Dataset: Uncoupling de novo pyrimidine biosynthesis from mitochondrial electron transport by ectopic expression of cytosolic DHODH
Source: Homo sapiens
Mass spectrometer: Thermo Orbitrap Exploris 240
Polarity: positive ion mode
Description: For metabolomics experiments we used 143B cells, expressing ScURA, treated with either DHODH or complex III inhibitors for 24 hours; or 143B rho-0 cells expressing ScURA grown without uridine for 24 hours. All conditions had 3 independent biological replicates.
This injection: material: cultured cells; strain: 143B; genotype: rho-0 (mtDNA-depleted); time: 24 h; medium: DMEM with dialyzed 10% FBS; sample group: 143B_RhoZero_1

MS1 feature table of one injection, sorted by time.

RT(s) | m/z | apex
66 | 453.340 | 2.3e5
66 | 92.510 | 2.2e5
66 | 729.591 | 2.1e5
66 | 196.651 | 2.0e5
66 | 78.280 | 2.0e5
66 | 79.953 | 1.9e5
66 | 92.958 | 1.9e5
66 | 190.397 | 1.7e5
66 | 189.643 | 1.6e5
66 | 80.503 | 1.4e5
67 | 78.504 | 1.1e6
67 | 804.554 | 1.1e6
67 | 798.603 | 8.9e5
67 | 84.397 | 7.9e5
67 | 626.216 | 7.1e5
67 | 664.528 | 7.1e5
67 | 86.952 | 5.7e5
67 | 778.538 | 5.5e5
67 | 776.580 | 5.4e5
67 | 728.522 | 5.2e5
67 | 776.559 | 5.1e5
67 | 684.203 | 4.8e5
67 | 812.672 | 4.6e5
67 | 864.647 | 4.2e5
67 | 856.585 | 4.1e5
67 | 82.952 | 4.0e5
67 | 840.646 | 3.9e5
67 | 650.439 | 3.9e5
67 | 81.619 | 3.9e5
67 | 738.507 | 3.8e5
67 | 78.175 | 3.8e5
67 | 90.067 | 3.5e5
67 | 820.585 | 3.1e5
67 | 87.064 | 3.0e5
67 | 818.570 | 2.9e5
67 | 798.564 | 2.8e5
67 | 748.549 | 2.8e5
67 | 313.274 | 2.7e5
67 | 714.543 | 2.1e5
67 | 92.734 | 1.9e5
67 | 816.592 | 1.9e5
67 | 816.570 | 1.6e5
67 | 78.287 | 1.6e5
67 | 81.730 | 1.6e5
67 | 75.721 | 1.6e5
67 | 90.178 | 1.5e5
67 | 183.137 | 1.4e5
67 | 92.621 | 1.4e5
68 | 742.574 | 9.6e5
68 | 689.559 | 8.7e5
68 | 796.585 | 7.7e5
68 | 82.956 | 6.5e5
68 | 862.631 | 4.9e5
68 | 759.609 | 4.2e5
68 | 790.575 | 4.1e5
68 | 824.616 | 3.7e5
68 | 702.543 | 3.5e5
68 | 700.234 | 3.2e5
68 | 83.068 | 3.1e5
68 | 81.618 | 2.9e5
68 | 183.139 | 2.8e5
68 | 722.532 | 2.8e5
68 | 76.951 | 2.1e5
68 | 785.653 | 2.0e5
68 | 85.843 | 2.0e5
68 | 764.560 | 1.9e5
68 | 365.207 | 1.8e5
68 | 83.064 | 1.7e5
68 | 84.062 | 1.6e5
69 | 753.562 | 8.1e5
69 | 824.652 | 4.9e5
69 | 538.163 | 3.9e5
69 | 782.606 | 3.6e5
69 | 436.342 | 3.2e5
69 | 636.496 | 3.0e5
69 | 82.732 | 2.9e5
69 | 774.564 | 2.7e5
69 | 775.547 | 2.6e5
69 | 722.597 | 2.5e5
69 | 389.112 | 2.3e5
69 | 490.280 | 1.9e5
69 | 463.131 | 1.8e5
69 | 800.580 | 1.7e5
70 | 775.605 | 1.1e6
70 | 279.159 | 1.0e6
70 | 839.636 | 6.4e5
70 | 813.685 | 5.8e5
70 | 760.548 | 4.3e5
70 | 726.535 | 3.1e5
70 | 424.363 | 3.1e5
70 | 740.558 | 2.3e5
71 | 799.604 | 3.2e5
71 | 779.578 | 2.9e5
71 | 466.316 | 2.5e5
71 | 800.652 | 2.3e5
71 | 749.551 | 2.0e5
71 | 87.624 | 2.0e5
72 | 764.597 | 3.8e5
72 | 706.593 | 3.7e5
72 | 438.378 | 3.3e5
72 | 633.419 | 2.9e5
72 | 678.543 | 2.8e5
72 | 380.337 | 2.7e5
72 | 729.526 | 2.3e5
73 | 775.640 | 4.6e5
73 | 452.337 | 4.4e5
73 | 842.663 | 3.1e5
73 | 690.562 | 3.0e5
73 | 738.544 | 2.7e5
73 | 728.559 | 1.8e5
74 | 880.084 | 8.2e5
74 | 755.541 | 6.0e5
74 | 96.794 | 5.4e5
74 | 879.482 | 4.0e5
74 | 460.294 | 2.5e5
74 | 408.369 | 2.2e5
75 | 879.883 | 1.1e6
75 | 879.682 | 1.0e6
75 | 880.284 | 5.0e5
75 | 471.351 | 4.7e5
75 | 690.507 | 4.6e5
75 | 880.485 | 4.4e5
75 | 297.243 | 3.3e5
75 | 71.085 | 2.8e5
75 | 330.264 | 1.9e5
76 | 814.688 | 4.1e5
76 | 269.211 | 3.6e5
76 | 350.327 | 3.5e5
76 | 395.243 | 3.4e5
76 | 816.640 | 3.3e5
76 | 295.227 | 3.2e5
76 | 279.232 | 3.2e5
76 | 429.249 | 2.7e5
76 | 526.314 | 2.0e5
77 | 226.925 | 5.8e5
77 | 293.175 | 5.4e5
77 | 437.374 | 4.2e5
77 | 122.068 | 2.9e5
77 | 97.046 | 2.5e5
77 | 506.360 | 2.5e5
78 | 328.212 | 5.8e5
78 | 404.179 | 5.4e5
78 | 525.375 | 5.3e5
78 | 387.154 | 4.3e5
78 | 484.327 | 4.3e5
78 | 267.195 | 3.7e5
78 | 404.239 | 3.4e5
78 | 524.298 | 3.3e5
78 | 299.258 | 2.8e5
78 | 312.189 | 2.8e5
78 | 101.302 | 2.7e5
78 | 311.180 | 2.4e5
78 | 356.279 | 2.0e5
78 | 397.259 | 7.7e5
78 | 508.376 | 6.9e5
78 | 295.190 | 6.9e5
78 | 404.172 | 4.8e5
78 | 387.147 | 4.5e5
78 | 281.267 | 4.1e5
78 | 267.172 | 4.1e5
78 | 312.217 | 3.9e5
78 | 387.213 | 3.8e5
78 | 344.243 | 3.5e5
78 | 145.049 | 3.5e5
78 | 413.253 | 3.1e5
78 | 99.044 | 2.7e5
78 | 550.387 | 2.6e5
78 | 74.096 | 2.1e5
78 | 87.932 | 1.9e5
79 | 259.190 | 5.2e5
79 | 227.201 | 5.0e5
79 | 328.248 | 3.4e5
79 | 436.355 | 3.1e5
79 | 434.253 | 3.0e5
79 | 327.008 | 2.7e5
79 | 172.116 | 2.3e5
79 | 199.169 | 2.3e5
79 | 187.126 | 2.1e5
79 | 442.280 | 2.0e5
79 | 291.253 | 2.0e5
79 | 250.209 | 1.7e5
80 | 294.243 | 9.6e5
80 | 127.039 | 6.3e5
80 | 69.033 | 4.6e5
80 | 267.119 | 3.1e5
80 | 272.222 | 3.0e5
80 | 308.222 | 2.9e5
80 | 323.185 | 2.8e5
80 | 386.254 | 2.6e5
80 | 247.227 | 2.5e5
80 | 288.253 | 2.4e5
80 | 193.159 | 2.3e5
80 | 237.112 | 1.7e5
80 | 369.164 | 1.3e5
81 | 277.180 | 8.8e5
81 | 314.269 | 6.7e5
81 | 249.112 | 6.4e5
81 | 226.927 | 6.1e5
81 | 255.159 | 6.0e5
81 | 272.186 | 5.6e5
81 | 798.366 | 4.5e5
81 | 259.169 | 4.2e5
81 | 119.049 | 3.9e5
81 | 299.185 | 3.4e5
81 | 466.330 | 3.3e5
81 | 343.133 | 3.2e5
81 | 87.820 | 3.2e5
81 | 498.346 | 3.1e5
81 | 310.201 | 3.0e5
81 | 412.181 | 2.8e5
81 | 394.353 | 2.4e5
81 | 73.028 | 2.2e5
81 | 328.197 | 2.1e5
81 | 73.065 | 2.0e5
81 | 207.117 | 1.8e5
81 | 237.185 | 1.8e5
81 | 399.358 | 1.8e5
81 | 225.185 | 1.8e5
82 | 249.206 | 1.0e6
82 | 312.253 | 1.0e6
82 | 263.091 | 9.3e5
82 | 239.128 | 7.4e5
82 | 413.177 | 7.4e5
82 | 316.285 | 6.6e5
82 | 557.286 | 5.9e5
82 | 292.227 | 5.0e5
82 | 409.163 | 4.9e5
82 | 101.051 | 4.8e5
82 | 310.238 | 4.4e5
82 | 329.154 | 4.1e5
82 | 428.264 | 3.6e5
82 | 330.264 | 3.6e5
82 | 85.028 | 3.5e5
82 | 101.303 | 3.5e5
82 | 121.066 | 3.1e5
82 | 258.206 | 3.1e5
82 | 418.223 | 3.1e5
82 | 298.201 | 2.8e5
82 | 278.212 | 2.8e5
82 | 434.245 | 2.8e5
82 | 235.154 | 2.6e5
82 | 400.306 | 2.6e5
82 | 316.212 | 2.3e5
83 | 282.105 | 8.3e5
83 | 195.138 | 4.3e5
83 | 544.340 | 4.0e5
83 | 281.175 | 3.6e5
83 | 474.249 | 3.5e5
83 | 352.133 | 3.4e5
83 | 101.060 | 3.1e5
83 | 213.149 | 2.8e5
84 | 183.078 | 1.0e6
84 | 221.117 | 1.0e6
84 | 176.071 | 9.0e5
84 | 147.065 | 9.0e5
84 | 265.107 | 8.0e5
84 | 163.075 | 7.7e5
84 | 480.345 | 5.2e5
84 | 510.392 | 4.6e5
84 | 401.160 | 4.0e5
84 | 249.185 | 3.7e5
84 | 225.149 | 3.1e5
84 | 476.306 | 3.1e5
84 | 97.046 | 3.1e5
84 | 494.360 | 3.0e5
84 | 235.169 | 2.8e5
84 | 332.280 | 2.7e5
84 | 241.143 | 2.5e5
84 | 387.076 | 2.3e5
84 | 387.226 | 2.3e5
84 | 510.355 | 2.2e5
84 | 283.118 | 2.1e5
84 | 360.239 | 2.0e5
84 | 509.380 | 2.0e5
84 | 329.005 | 2.0e5
84 | 251.201 | 1.9e5
84 | 290.160 | 1.6e5
84 | 283.283 | 1.6e5
85 | 387.202 | 9.8e5
85 | 404.230 | 9.6e5
85 | 523.359 | 8.8e5
85 | 278.248 | 6.7e5
85 | 482.324 | 5.7e5
85 | 438.298 | 5.4e5
85 | 193.142 | 5.3e5
85 | 483.364 | 4.4e5
85 | 418.187 | 4.4e5
85 | 414.249 | 4.0e5
85 | 241.180 | 2.9e5
85 | 131.107 | 2.8e5
85 | 203.107 | 2.6e5
85 | 193.122 | 2.5e5
85 | 239.164 | 2.5e5
85 | 240.196 | 2.2e5
85 | 520.332 | 2.1e5
85 | 179.107 | 2.0e5
85 | 795.573 | 2.0e5
86 | 420.202 | 1.1e6
86 | 434.339 | 6.2e5
86 | 224.186 | 4.8e5
86 | 191.164 | 4.1e5
86 | 251.185 | 4.1e5
86 | 84.621 | 4.0e5
86 | 224.164 | 3.8e5
86 | 258.170 | 3.0e5
86 | 213.112 | 2.9e5
86 | 404.252 | 2.7e5
86 | 454.293 | 2.6e5
86 | 279.170 | 2.3e5
86 | 308.280 | 2.2e5
87 | 480.309 | 5.0e5
87 | 508.181 | 3.2e5
87 | 211.133 | 3.1e5
87 | 181.159 | 2.6e5
87 | 408.324 | 2.0e5
87 | 178.123 | 1.8e5
88 | 172.170 | 6.6e5
88 | 403.175 | 6.2e5
88 | 228.159 | 6.0e5
88 | 227.164 | 5.0e5
88 | 200.165 | 4.5e5
88 | 186.149 | 4.1e5
88 | 432.281 | 4.0e5
88 | 245.186 | 4.0e5
88 | 468.309 | 3.7e5
88 | 185.117 | 3.7e5
88 | 326.233 | 3.1e5
88 | 460.269 | 2.8e5
88 | 253.180 | 2.6e5
88 | 97.046 | 2.5e5
88 | 387.217 | 2.5e5
88 | 223.133 | 2.5e5
88 | 169.122 | 2.4e5
88 | 123.117 | 2.4e5
88 | 153.091 | 2.3e5
88 | 550.387 | 2.3e5
88 | 318.228 | 2.2e5
88 | 240.159 | 2.2e5
88 | 115.075 | 2.1e5
88 | 295.246 | 2.0e5
88 | 357.088 | 2.0e5
88 | 178.159 | 1.9e5
88 | 195.102 | 1.6e5
89 | 209.154 | 7.8e5
89 | 358.223 | 7.4e5
89 | 163.133 | 6.1e5
89 | 258.279 | 5.5e5
89 | 198.185 | 4.3e5
89 | 227.128 | 3.4e5
89 | 530.288 | 2.2e5
89 | 300.217 | 2.0e5
89 | 425.136 | 1.9e5
89 | 136.112 | 1.5e5
90 | 183.102 | 6.3e5
90 | 179.128 | 6.2e5
90 | 388.254 | 5.0e5
90 | 404.234 | 3.9e5
90 | 184.170 | 2.3e5
90 | 215.128 | 1.9e5
91 | 344.228 | 1.1e6
91 | 193.144 | 9.0e5
91 | 282.279 | 7.8e5
91 | 362.254 | 7.7e5
91 | 171.149 | 7.0e5
91 | 272.258 | 5.1e5
91 | 155.107 | 4.4e5
91 | 257.222 | 4.2e5
91 | 402.248 | 3.6e5
91 | 197.117 | 3.5e5
91 | 243.207 | 2.8e5
91 | 216.196 | 2.3e5
91 | 196.118 | 2.0e5
91 | 109.101 | 1.5e5
91 | 343.296 | 8.0e5
91 | 283.175 | 8.0e5
91 | 172.133 | 7.4e5
91 | 231.170 | 7.2e5
91 | 494.324 | 5.3e5
91 | 174.149 | 5.0e5
91 | 532.290 | 4.7e5
91 | 146.118 | 3.1e5
91 | 117.091 | 2.3e5
91 | 518.322 | 2.1e5
91 | 313.176 | 1.8e5
91 | 201.112 | 1.8e5
91 | 262.144 | 1.5e5
92 | 311.185 | 1.0e6
92 | 306.181 | 7.6e5
92 | 167.107 | 7.2e5
92 | 244.154 | 6.5e5
92 | 156.138 | 6.4e5
92 | 180.102 | 6.1e5
92 | 226.144 | 4.6e5
92 | 217.155 | 4.4e5
92 | 228.123 | 4.1e5
92 | 260.149 | 3.6e5
92 | 185.128 | 3.6e5
92 | 232.154 | 3.6e5
92 | 230.139 | 3.5e5
92 | 201.160 | 3.4e5
